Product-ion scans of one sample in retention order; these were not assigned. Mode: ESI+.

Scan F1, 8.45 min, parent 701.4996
309.290 2
310.289 3
337.117 3
365.146 4
699.476 2
701.497 100

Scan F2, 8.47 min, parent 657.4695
261.120 2
309.280 1
339.119 2
611.426 2
611.928 2
655.471 3
657.471 100

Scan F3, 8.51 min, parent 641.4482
117.092 2
325.204 4
326.215 1
337.112 6
389.256 2
638.404 2
639.372 2
639.425 2
639.503 1
641.448 100

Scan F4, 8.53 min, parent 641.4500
81.034 1
117.093 2
175.137 2
186.129 1
325.204 4
337.114 3
389.267 1
447.309 1
621.434 1
638.433 1
639.350 1
639.407 2
639.897 1
641.448 100

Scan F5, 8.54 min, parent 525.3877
522.618 7
523.369 19
525.386 100

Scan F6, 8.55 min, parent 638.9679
117.091 57
175.134 28
186.127 35
187.103 31
233.182 26
309.285 62
313.202 18
325.204 90
331.220 22
337.115 100
338.114 22
389.259 40
447.301 35
505.352 18
563.383 35
621.427 27
637.428 22

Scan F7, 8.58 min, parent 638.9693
117.092 83
157.125 25
175.137 59
186.129 23
309.286 22
313.204 36
325.204 100
331.220 26
337.115 83
389.264 37
447.301 24
448.305 24
505.338 40
563.390 26
581.249 25
621.436 39
635.444 29
637.373 43

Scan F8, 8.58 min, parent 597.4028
574.391 3
574.901 4
594.362 2
595.382 5
597.404 100

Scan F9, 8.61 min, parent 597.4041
595.866 5
597.402 100

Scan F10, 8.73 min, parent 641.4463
325.206 20
337.110 12
338.114 7
365.147 5
639.427 16
639.924 15
641.441 100

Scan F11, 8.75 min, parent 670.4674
81.031 1
117.093 1
157.108 1
175.140 1
255.165 1
313.204 1
325.209 1
331.219 1
337.111 1
365.143 1
366.148 1
448.341 1
505.343 1
619.421 1
667.419 2
667.528 1
667.954 1
668.407 1
668.521 1
670.468 100

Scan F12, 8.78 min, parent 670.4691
117.093 1
157.106 1
175.135 2
186.128 1
313.205 1
331.215 1
365.146 1
389.260 1
407.212 1
447.309 1
505.343 1
563.393 1
621.436 1
667.092 1
667.411 1
668.415 1
670.469 100

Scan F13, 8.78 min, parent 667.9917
117.091 33
157.101 45
175.139 50
186.127 37
233.182 48
325.206 27
331.197 23
365.142 33
366.150 29
389.262 100
407.214 40
447.302 62
505.348 83
563.350 34
563.402 47
621.439 59
665.456 34

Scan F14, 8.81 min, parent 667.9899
99.080 45
115.076 46
117.094 69
157.107 36
175.137 80
186.127 72
233.178 28
325.199 27
365.147 100
389.257 61
447.303 88
505.346 43
563.383 47
564.380 38
621.428 44
664.490 51
665.498 45
666.453 33

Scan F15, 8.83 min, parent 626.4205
541.018 9
559.031 3
622.039 4
623.046 100
623.382 4
624.048 25
626.421 34

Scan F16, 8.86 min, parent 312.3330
105.035 31
116.973 6
118.972 4
135.084 9
149.063 69
312.333 100

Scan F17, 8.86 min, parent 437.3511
109.101 1
121.103 1
133.106 2
135.082 2
135.121 2
137.135 2
149.100 3
163.115 1
177.168 2
233.194 1
235.186 2
269.226 2
287.244 4
367.274 1
419.344 3
420.344 2
437.351 100

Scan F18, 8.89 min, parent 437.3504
137.135 4
149.098 6
149.136 4
153.129 4
189.167 5
191.185 4
203.148 4
205.206 3
287.243 12
327.276 5
423.382 5
437.351 100

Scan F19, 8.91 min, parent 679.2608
117.093 4
175.135 3
337.111 44
338.115 8
365.143 100
366.148 19
367.150 4

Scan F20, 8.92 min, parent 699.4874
175.137 1
313.210 1
331.219 2
337.115 2
447.307 2
459.334 1
697.468 1
697.509 1
699.488 100

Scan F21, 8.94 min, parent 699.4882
117.092 1
157.127 1
175.137 1
186.129 1
233.179 1
313.210 1
337.113 1
384.335 1
389.258 2
401.241 1
447.311 1
460.334 1
505.342 1
563.377 1
621.439 1
665.603 1
697.436 1
697.474 1
699.487 100

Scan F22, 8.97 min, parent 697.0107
99.082 36
115.076 24
117.091 61
157.104 42
157.124 41
175.137 70
186.128 25
215.149 28
233.179 54
313.204 40
331.207 31
371.250 37
389.260 78
390.263 26
447.301 59
448.308 29
503.330 28
505.339 100
506.346 31
563.381 71
564.396 32
621.416 57
679.466 43
695.482 37

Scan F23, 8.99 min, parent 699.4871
99.076 1
117.094 1
157.126 1
175.136 1
186.125 1
233.181 1
331.214 1
337.116 1
371.250 1
389.254 1
447.298 1
459.332 1
505.343 2
563.386 1
621.430 1
679.481 1
699.487 100

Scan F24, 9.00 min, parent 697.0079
59.046 20
115.075 24
117.094 97
157.105 29
157.124 33
175.137 83
186.130 58
215.149 26
233.180 20
313.203 50
331.213 54
337.109 53
371.248 26
389.260 100
390.258 25
445.287 39
447.306 70
448.308 48
505.346 87
506.343 28
563.384 59
621.424 33
622.430 26
665.609 22
679.476 47
680.451 21
694.455 24
695.479 23

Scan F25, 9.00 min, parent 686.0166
99.081 18
115.076 35
117.093 100
157.107 24
157.123 19
175.137 63
233.179 27
255.162 13
313.203 24
331.216 27
371.252 21
387.246 13
389.258 62
390.262 14
429.290 10
445.285 18
447.301 88
448.305 14
503.329 13
505.343 66
506.345 15
561.375 13
563.386 54
564.391 12
621.428 57
622.426 17
679.471 26
680.476 14

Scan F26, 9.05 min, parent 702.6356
355.305 4
365.142 6
384.333 45
385.337 10
401.360 22
402.362 6
665.606 13
666.613 6
698.979 18
699.487 100
699.988 69
700.487 34
700.992 11

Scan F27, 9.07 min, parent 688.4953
81.033 15
97.068 14
115.077 100
116.082 14
117.093 39
157.125 20
175.135 34
185.118 14
311.188 27
313.205 20
329.202 22
331.215 18
387.244 30
389.257 42
390.261 13
445.284 32
447.300 57
503.325 21
505.341 43
561.372 16
563.387 26
564.388 15
619.415 14
621.429 30
622.434 15
679.473 19
684.964 31
685.457 20

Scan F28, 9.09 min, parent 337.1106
298.318 10
337.111 100

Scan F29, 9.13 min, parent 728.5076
117.093 2
175.133 1
186.128 1
233.179 2
313.209 1
365.148 1
389.255 2
390.262 1
447.310 2
505.343 1
506.347 1
563.385 1
621.428 1
622.427 1
679.474 1
724.576 1
724.976 2
725.507 8
725.622 1
725.843 8
725.977 1
726.183 7
726.276 1
726.501 3
726.824 1
728.509 100

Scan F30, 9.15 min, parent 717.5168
87.044 14
99.079 15
115.076 12
117.092 86
157.109 39
175.135 75
186.127 25
233.179 35
291.222 12
313.205 30
331.214 33
371.242 21
389.259 90
390.264 21
409.278 18
447.300 100
448.304 21
496.339 12
503.327 14
505.344 72
506.349 18
561.374 17
563.385 55
564.386 24
621.424 41
622.428 19
679.471 45
680.476 17

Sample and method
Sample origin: Homo sapiens
Mass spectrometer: maXis
Study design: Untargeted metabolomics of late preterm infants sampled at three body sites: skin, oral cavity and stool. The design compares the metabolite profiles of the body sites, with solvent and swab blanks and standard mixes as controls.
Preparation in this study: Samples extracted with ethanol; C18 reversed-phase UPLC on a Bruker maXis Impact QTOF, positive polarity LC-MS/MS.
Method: C18 RP-UPLC maXis Impact positive mode
Clinical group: healthy late preterm infant
Material: skin swab
